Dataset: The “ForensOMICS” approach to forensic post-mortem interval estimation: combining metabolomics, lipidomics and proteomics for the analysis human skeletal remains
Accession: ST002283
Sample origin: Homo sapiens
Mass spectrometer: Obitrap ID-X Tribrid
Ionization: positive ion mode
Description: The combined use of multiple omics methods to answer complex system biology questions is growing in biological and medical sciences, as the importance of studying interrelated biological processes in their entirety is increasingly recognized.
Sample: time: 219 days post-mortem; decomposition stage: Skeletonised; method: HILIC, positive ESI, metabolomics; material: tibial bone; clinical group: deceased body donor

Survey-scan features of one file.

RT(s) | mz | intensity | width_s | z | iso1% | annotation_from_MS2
158 | 371.2270 | 8.7e5 | 4 | 1 | 18 | C16H34O9 [M+H]+
158 | 243.1330 | 4.3e5 | 3 | - | - | C11H19N2O4+
158 | 256.1745 | 3.4e5 | 3 | - | - |
158 | 415.2531 | 2.8e5 | 4 | - | - |
158 | 317.2576 | 2.4e5 | 3 | - | - |
159 | 195.1220 | 1.9e7 | 3 | 1 | 9 |
159 | 239.1481 | 7.6e6 | 3 | 1 | 12 |
159 | 520.3310 | 3.4e6 | 3 | 1 | 24 |
159 | 564.3569 | 2.3e6 | 4 | 1 | 27 |
159 | 608.3833 | 1.7e6 | 4 | 1 | 29 |
159 | 133.0854 | 1.6e6 | 3 | 1 | 5 |
159 | 177.1115 | 8.5e5 | 3 | 1 | 10 |
159 | 305.1560 | 5.3e5 | 4 | - | - |
159 | 261.1299 | 5.2e5 | 3 | 1 | 10 |
159 | 284.2058 | 3.5e5 | 4 | - | - |
159 | 393.2090 | 3.2e5 | 5 | 1 | 19 |
159 | 217.1039 | 2.7e6 | 3 | 1 | 9 |
159 | 652.4092 | 1.2e6 | 4 | 1 | 32 |
159 | 240.1797 | 1.1e6 | 3 | 1 | 10 |
159 | 696.4355 | 8.8e5 | 4 | 1 | 35 |
159 | 160.1690 | 8.8e5 | 3 | - | - | C9H22NO+
159 | 349.1825 | 5.2e5 | 4 | 1 | 14 |
159 | 437.2346 | 2.9e5 | 4 | 1 | 23 |
160 | 401.2611 | 5.2e5 | 5 | 2 | 45 |
160 | 300.2887 | 4.5e5 | 4 | - | - | C18H38NO2+
160 | 668.4193 | 2.9e5 | 4 | 1 | 37 | C32H62NO13+
160 | 423.2742 | 6.9e5 | 5 | 2 | 39 |
160 | 740.4613 | 6.6e5 | 4 | 1 | 30 |
160 | 152.0813 | 5.5e5 | 3 | - | - | C7H10N3O+
160 | 784.4872 | 4.3e5 | 3 | 1 | 35 |
160 | 828.5132 | 2.5e5 | 5 | 1 | 50 |
161 | 130.1586 | 4.0e6 | 4 | 1 | 9 |
162 | 467.2998 | 8.4e5 | 5 | 2 | 44 |
162 | 445.2871 | 7.2e5 | 5 | 2 | 52 |
162 | 872.5387 | 2.7e5 | 4 | 1 | 33 |
162 | 916.5654 | 2.5e5 | 2 | 1 | 36 |
163 | 173.0778 | 3.9e6 | 3 | 1 | 6 |
163 | 151.0960 | 3.1e6 | 3 | 1 | 6 |
163 | 511.3257 | 9.0e5 | 4 | 2 | 44 |
163 | 489.3131 | 8.5e5 | 4 | 2 | 58 |
164 | 533.3388 | 1.2e6 | 3 | 2 | 48 |
164 | 555.3517 | 1.1e6 | 5 | 2 | 50 |
164 | 577.3648 | 1.0e6 | 5 | 2 | 63 |
164 | 145.0965 | 3.4e5 | 37 | - | - |
166 | 165.1380 | 2.5e5 | 4 | - | - |
167 | 599.3779 | 1.3e6 | 6 | 2 | 57 |
167 | 643.4039 | 1.7e6 | 5 | 2 | 65 |
167 | 621.3908 | 1.6e6 | 5 | 2 | 63 |
167 | 150.1272 | 2.4e5 | 3 | - | - | C10H16N+
168 | 227.1745 | 2.7e5 | 4 | - | - | C12H23N2O2+
169 | 665.4171 | 2.2e6 | 4 | 2 | 64 |
169 | 121.0390 | 7.7e5 | 2 | 1 | 11 | C6H5N2O+
169 | 464.2980 | 5.5e5 | 5 | 3 | 63 |
169 | 139.0495 | 3.9e5 | 2 | 1 | 13 |
170 | 687.4297 | 2.4e6 | 3 | 2 | 66 |
170 | 709.4429 | 1.8e6 | 5 | 2 | 73 |
170 | 478.9734 | 1.0e6 | 5 | 3 | 66 |
170 | 126.0544 | 5.3e5 | 7 | - | - | C6H8NO2+
172 | 508.3238 | 1.4e6 | 5 | 3 | 72 |
172 | 753.4687 | 1.3e6 | 5 | 2 | 79 |
172 | 731.4560 | 1.2e6 | 5 | 2 | 73 |
172 | 493.6488 | 1.2e6 | 5 | 3 | 67 |
172 | 522.9992 | 1.4e6 | 5 | 3 | 71 |
172 | 775.4819 | 1.1e6 | 4 | 2 | 74 |
172 | 204.1223 | 3.0e5 | 4 | - | - | C9H18NO4+
172 | 141.1380 | 2.7e5 | 4 | - | - | C8H17N2+
174 | 537.6745 | 1.3e6 | 6 | 3 | 77 |
174 | 552.6844 | 1.1e6 | 6 | - | - |
174 | 797.4951 | 9.0e5 | 6 | 2 | 77 |
174 | 820.5109 | 3.1e5 | 6 | - | - |
174 | 553.0186 | 4.9e5 | 6 | - | - |
175 | 552.3500 | 1.0e6 | 6 | - | - |
175 | 567.3597 | 9.4e5 | 6 | 1 | 6 |
175 | 819.5080 | 7.0e5 | 7 | 2 | 81 |
175 | 841.5207 | 6.7e5 | 5 | - | - |
175 | 131.1617 | 4.2e5 | 2 | - | - |
175 | 567.6940 | 3.8e5 | 6 | - | - |
177 | 130.1585 | 1.3e7 | 3 | 1 | 9 |
177 | 567.0252 | 1.3e6 | 6 | - | - |
177 | 596.3760 | 1.3e6 | 4 | 3 | 62 |
177 | 581.7007 | 1.2e6 | 5 | 3 | 72 |
177 | 611.0512 | 1.1e6 | 4 | 3 | 81 |
177 | 863.5340 | 6.5e5 | 4 | 2 | 93 |
177 | 885.5471 | 5.7e5 | 4 | 2 | 93 |
177 | 842.0225 | 5.4e5 | 5 | 2 | 62 |
177 | 907.5603 | 3.5e5 | 4 | 2 | 105 |
177 | 139.1224 | 3.5e5 | 5 | - | - |
177 | 494.8102 | 2.5e5 | 13 | - | - |
178 | 625.7268 | 6.3e5 | 6 | 3 | 77 |
178 | 191.0920 | 3.5e5 | 4 | 1 | 13 | C9H11N4O+
178 | 170.0958 | 3.8e5 | 4 | - | - | C12H12N+
181 | 267.1306 | 2.7e5 | 5 | - | - |
181 | 134.0707 | 4.4e5 | 3 | - | - | C7H8N3+
181 | 640.4021 | 4.3e5 | 6 | 3 | 94 |
181 | 311.2430 | 4.3e5 | 4 | 1 | 17 |
181 | 166.0968 | 3.4e5 | 4 | - | - | C8H12N3O+
181 | 173.4611 | 3.3e5 | 4 | - | - |
181 | 655.0777 | 3.1e5 | 5 | 3 | 101 |
182 | 103.0861 | 6.7e5 | 3 | - | - |
182 | 167.0785 | 4.7e5 | 4 | - | - |
